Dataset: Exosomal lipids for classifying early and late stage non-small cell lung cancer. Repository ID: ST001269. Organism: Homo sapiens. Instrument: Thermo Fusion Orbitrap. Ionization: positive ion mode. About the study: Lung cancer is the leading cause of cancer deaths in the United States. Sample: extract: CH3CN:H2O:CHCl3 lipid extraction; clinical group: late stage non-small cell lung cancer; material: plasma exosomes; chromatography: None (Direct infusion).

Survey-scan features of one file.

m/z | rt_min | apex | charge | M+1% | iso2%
257.247 | 6.91 | 2.4e4 | - | - | -
651.866 | 6.91 | 2.3e4 | - | - | -
437.186 | 7.00 | 3.2e4 | - | - | -
533.341 | 7.00 | 2.8e4 | - | - | -
563.467 | 7.00 | 2.7e4 | - | - | -
567.892 | 7.00 | 2.6e4 | - | - | -
310.201 | 7.00 | 2.4e4 | - | - | -
855.741 | 7.00 | 2.2e4 | - | - | -
530.861 | 7.09 | 3.2e4 | - | - | -
583.879 | 7.09 | 2.8e4 | - | - | -
560.872 | 7.09 | 2.8e4 | - | - | -
628.859 | 7.09 | 2.3e4 | - | - | -
494.829 | 7.09 | 2.1e4 | - | - | -
641.149 | 7.18 | 2.7e4 | - | - | -
465.218 | 7.18 | 2.5e4 | - | - | -
277.216 | 7.18 | 2.3e4 | - | - | -
683.490 | 7.18 | 2.2e4 | - | - | -
759.588 | 7.27 | 3.2e4 | - | - | -
271.154 | 7.27 | 2.5e4 | - | - | -
599.444 | 7.36 | 3.7e4 | - | - | -
1057.916 | 7.36 | 3.3e4 | - | - | -
695.499 | 7.36 | 2.3e4 | - | - | -
474.402 | 7.45 | 3.6e4 | - | - | -
491.410 | 7.45 | 3.3e4 | - | - | -
734.570 | 7.45 | 3.1e4 | - | - | -
261.131 | 7.45 | 2.8e4 | - | - | -
883.772 | 7.45 | 2.2e4 | - | - | -
288.290 | 7.54 | 1.7e6 | - | - | -
881.757 | 7.54 | 8.5e4 | - | - | -
533.457 | 7.54 | 3.9e4 | - | - | -
585.428 | 7.54 | 3.3e4 | - | - | -
414.431 | 7.54 | 3.0e4 | - | - | -
340.197 | 7.54 | 2.8e4 | - | - | -
222.157 | 7.54 | 2.6e4 | - | - | -
455.249 | 7.54 | 2.5e4 | - | - | -
452.278 | 7.63 | 3.2e4 | - | - | -
342.152 | 7.63 | 2.3e4 | - | - | -
436.413 | 7.81 | 4.5e4 | - | - | -
760.219 | 7.81 | 3.4e4 | - | - | -
287.222 | 7.81 | 2.4e4 | - | - | -
564.429 | 7.90 | 3.4e4 | - | - | -
628.383 | 7.90 | 2.9e4 | - | - | -
199.133 | 7.90 | 2.3e4 | - | - | -
478.844 | 7.99 | 3.0e4 | - | - | -
696.577 | 7.99 | 2.8e4 | - | - | -
1217.232 | 8.08 | 5.7e4 | - | - | -
598.452 | 8.08 | 2.7e4 | - | - | -
310.310 | 8.08 | 2.6e4 | - | - | -
467.301 | 8.08 | 2.5e4 | - | - | -
360.238 | 8.08 | 2.2e4 | - | - | -
411.431 | 8.17 | 3.0e4 | - | - | -
515.891 | 8.26 | 2.7e4 | - | - | -
879.530 | 8.26 | 2.6e4 | - | - | -
650.796 | 8.26 | 2.6e4 | - | - | -
223.064 | 8.35 | 2.8e4 | - | - | -
470.332 | 8.35 | 2.8e4 | - | - | -
666.835 | 8.35 | 2.7e4 | - | - | -
923.746 | 8.44 | 2.8e4 | - | - | -
784.585 | 8.53 | 9.3e4 | - | - | -
217.107 | 8.53 | 4.6e4 | - | - | -
271.319 | 8.53 | 3.3e4 | - | - | -
668.655 | 8.53 | 3.3e4 | - | - | -
897.731 | 8.53 | 3.2e4 | - | - | -
238.144 | 8.53 | 3.2e4 | - | - | -
643.622 | 8.53 | 3.0e4 | - | - | -
357.236 | 8.53 | 2.9e4 | - | - | -
832.563 | 8.53 | 2.9e4 | - | - | -
237.185 | 8.53 | 2.8e4 | - | - | -
552.214 | 8.53 | 2.5e4 | - | - | -
379.249 | 8.53 | 2.4e4 | - | - | -
567.892 | 8.62 | 3.9e4 | - | - | -
673.590 | 8.62 | 3.3e4 | - | - | -
204.084 | 8.62 | 3.0e4 | - | - | -
271.154 | 8.62 | 2.9e4 | - | - | -
477.198 | 8.62 | 2.6e4 | - | - | -
404.914 | 8.62 | 2.5e4 | - | - | -
628.859 | 8.62 | 2.3e4 | - | - | -
878.729 | 8.71 | 2.7e4 | - | - | -
455.249 | 8.71 | 2.3e4 | - | - | -
1216.333 | 8.80 | 3.3e4 | - | - | -
625.236 | 8.80 | 3.0e4 | - | - | -
631.114 | 8.89 | 2.8e4 | - | - | -
910.791 | 8.89 | 2.5e4 | - | - | -
496.806 | 8.89 | 2.4e4 | - | - | -
321.315 | 8.98 | 3.7e4 | - | - | -
560.872 | 8.98 | 3.3e4 | - | - | -
196.126 | 9.07 | 3.4e4 | - | - | -
1216.381 | 9.16 | 6.0e4 | - | - | -
855.741 | 9.16 | 2.9e4 | - | - | -
429.252 | 9.16 | 2.8e4 | - | - | -
173.450 | 9.25 | 8.4e4 | - | - | -
686.200 | 9.25 | 3.6e4 | - | - | -
904.745 | 9.25 | 3.4e4 | - | - | -
701.487 | 9.25 | 2.7e4 | - | - | -
653.415 | 9.34 | 2.6e4 | - | - | -
602.098 | 9.43 | 3.2e4 | - | - | -
638.608 | 9.52 | 3.0e4 | - | - | -
879.530 | 9.70 | 2.6e4 | - | - | -
784.585 | 9.79 | 9.8e4 | - | - | -
278.211 | 9.79 | 3.8e4 | - | - | -
253.143 | 9.79 | 3.7e4 | - | - | -
832.241 | 9.79 | 3.4e4 | - | - | -
443.273 | 9.79 | 3.2e4 | - | - | -
542.354 | 9.79 | 3.2e4 | - | - | -
828.810 | 9.79 | 2.9e4 | - | - | -
586.380 | 9.79 | 2.9e4 | - | - | -
322.272 | 9.79 | 2.7e4 | - | - | -
563.467 | 9.88 | 3.3e4 | - | - | -
788.616 | 9.88 | 3.1e4 | - | - | -
340.357 | 9.88 | 3.1e4 | - | - | -
923.747 | 9.88 | 2.9e4 | - | - | -
281.175 | 9.88 | 2.8e4 | - | - | -
491.410 | 9.97 | 3.0e4 | - | - | -
360.238 | 9.97 | 2.5e4 | - | - | -
823.485 | 10.06 | 2.9e4 | - | - | -
696.577 | 10.24 | 3.2e4 | - | - | -
